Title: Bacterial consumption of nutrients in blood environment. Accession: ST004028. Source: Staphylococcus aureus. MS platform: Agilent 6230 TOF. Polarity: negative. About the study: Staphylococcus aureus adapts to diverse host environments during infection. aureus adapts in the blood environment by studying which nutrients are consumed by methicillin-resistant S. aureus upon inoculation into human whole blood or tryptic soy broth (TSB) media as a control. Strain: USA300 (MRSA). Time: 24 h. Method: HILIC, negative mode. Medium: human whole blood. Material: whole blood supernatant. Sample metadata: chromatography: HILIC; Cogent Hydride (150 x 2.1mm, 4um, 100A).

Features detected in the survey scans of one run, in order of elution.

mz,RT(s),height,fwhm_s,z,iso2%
541.279,144,1.3e4,7,-,-
452.109,144,1.2e4,16,-,-
312.057,144,1.1e4,9,-,-
455.119,144,9.2e3,11,-,-
649.151,144,7.3e3,9,-,-
523.234,144,7.2e3,8,-,-
588.248,144,6.8e3,6,-,-
174.946,144,6.3e3,11,-,-
373.067,145,7.1e3,22,-,-
765.374,145,6.5e3,11,-,-
521.228,146,3.1e4,18,-,-
242.050,146,3.0e4,19,-,-
417.073,146,2.7e4,101,1,-
225.060,146,2.4e4,7,-,-
535.232,146,2.4e4,20,1,-
212.021,146,2.1e4,33,-,-
298.025,146,1.9e4,29,-,-
289.003,146,1.8e4,7,-,-
441.104,146,1.7e4,14,-,-
469.145,146,1.5e4,24,-,-
549.240,146,1.2e4,30,-,-
250.058,146,1.1e4,15,-,-
325.021,146,1.1e4,5,-,-
622.256,146,9.6e3,13,-,-
177.035,146,9.5e3,9,-,-
559.196,146,7.8e3,12,-,-
431.209,146,7.7e3,28,-,-
198.022,146,6.4e3,17,-,-
254.062,147,1.5e4,25,-,-
497.190,147,1.4e4,29,-,-
436.282,147,1.3e4,9,-,-
428.858,147,1.1e4,41,-,-
239.056,147,8.4e3,16,-,-
391.873,147,7.7e3,69,-,-
236.090,147,6.8e3,24,-,-
445.220,147,6.8e3,62,-,-
343.030,147,6.8e3,14,-,-
417.198,147,6.3e3,13,-,-
126.986,147,6.0e3,10,-,-
612.285,147,5.9e3,13,-,-
